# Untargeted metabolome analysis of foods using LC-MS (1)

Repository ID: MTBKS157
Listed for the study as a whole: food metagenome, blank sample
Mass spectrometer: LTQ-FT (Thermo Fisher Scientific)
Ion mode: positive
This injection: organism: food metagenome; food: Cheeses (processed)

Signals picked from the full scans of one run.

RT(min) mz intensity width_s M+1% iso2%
42.89 964.820 4.8e5 27 - -
42.89 750.201 4.4e5 40 - -
42.89 690.492 4.4e5 13 - -
42.89 517.715 4.4e5 29 - -
42.89 613.775 4.1e5 12 - -
42.89 560.319 4.0e5 12 - -
42.89 1174.909 3.9e5 17 - -
42.89 562.070 3.8e5 27 - -
42.89 519.210 3.7e5 34 - -
42.89 747.085 3.7e5 27 - -
42.89 677.018 3.4e5 27 - -
42.89 561.193 3.3e5 36 - -
42.89 789.128 3.2e5 13 - -
42.89 918.460 3.2e5 12 111 -
42.89 780.621 3.1e5 8 - -
42.89 748.639 3.1e5 40 - -
42.89 978.034 3.0e5 10 - -
42.89 1300.708 2.9e5 8 134 -
42.89 673.218 2.8e5 26 - -
42.89 675.747 2.8e5 26 - -
42.89 895.115 2.7e5 5 98 -
42.89 781.426 2.7e5 8 - -
42.89 1127.630 2.7e5 31 - -
42.89 1380.929 2.6e5 12 - -
42.89 563.832 2.6e5 27 - -
42.89 552.397 2.6e5 15 - -
42.92 781.025 6.1e5 10 - -
42.92 962.240 4.7e5 27 - -
42.92 562.949 4.6e5 29 - -
42.92 781.225 4.6e5 8 - -
42.92 516.972 3.6e5 29 - -
42.92 1120.606 3.5e5 27 - -
42.92 959.673 3.4e5 27 - -
42.92 1124.107 3.3e5 26 - -
42.92 652.689 2.9e5 12 - -
42.92 852.459 2.7e5 10 102 -
42.92 1122.354 2.7e5 24 - -
42.92 846.066 2.5e5 26 - -
42.92 610.565 2.4e5 27 - -
42.95 1210.653 4.8e5 11 113 -
42.95 742.724 4.5e5 13 130 -
42.95 613.764 4.0e5 18 - -
42.95 1075.077 2.3e5 8 91 -
42.98 757.380 7.4e5 14 34 -
42.98 782.050 3.2e5 19 - -
42.98 613.782 3.1e5 13 - -
42.98 789.146 2.8e5 40 - -
42.98 782.301 2.6e5 11 - -
43.00 811.496 7.1e5 14 40 -
43.00 559.292 4.5e5 5 63 -
43.00 893.771 3.8e5 21 - -
43.00 847.879 3.1e5 14 - -
43.00 847.478 2.3e5 14 - -
43.00 894.200 2.3e5 11 - -
43.03 943.429 5.1e5 16 66 -
43.03 526.782 3.8e5 11 46 -
43.03 781.925 3.3e5 16 - -
43.03 1363.820 3.1e5 9 - -
43.03 1042.402 3.1e5 16 128 -
43.03 893.486 3.1e5 11 - -
43.03 1022.610 3.0e5 12 55 -
43.03 1042.233 2.8e5 19 115 -
43.03 847.679 2.6e5 16 - -
43.05 873.973 8.6e5 14 95 -
43.05 893.913 3.5e5 16 - -
43.05 1266.201 2.3e5 9 - -
43.05 583.383 2.3e5 14 - -
43.08 893.629 3.7e5 17 - -
43.08 944.016 2.8e5 9 - -
43.08 848.079 2.7e5 16 - -
43.08 1117.574 2.6e5 12 - -
43.08 746.927 2.4e5 9 - -
43.08 473.262 2.3e5 9 - -
43.11 472.761 9.2e5 14 - -
43.11 613.800 3.6e5 11 - -
43.11 690.523 3.4e5 11 - -
43.11 512.810 3.1e5 8 - -
43.11 789.165 2.7e5 9 - -
43.11 552.420 2.3e5 12 - -
43.13 738.386 1.1e6 13 34 8
43.13 1118.595 9.7e5 14 133 -
43.13 1029.568 3.0e5 11 108 -
43.13 782.177 2.8e5 16 - -
43.16 589.315 1.2e6 13 92 -
43.16 601.358 5.6e5 13 27 -
43.16 690.514 3.5e5 17 - -
43.16 828.945 3.5e5 10 104 -
43.16 930.419 3.1e5 13 - -
43.18 452.767 4.9e5 13 - -
43.18 941.489 4.0e5 11 50 -
43.24 610.753 6.3e5 12 - -
43.24 763.190 4.8e5 12 55 -
43.24 763.441 4.7e5 10 - -
43.24 611.154 3.3e5 12 - -
43.24 762.939 2.6e5 10 64 -
43.27 609.290 6.9e5 15 27 -
43.27 610.954 5.1e5 13 - -
43.27 610.553 3.2e5 13 - -
43.27 743.248 2.2e5 12 - -
43.30 783.915 4.9e5 12 99 -
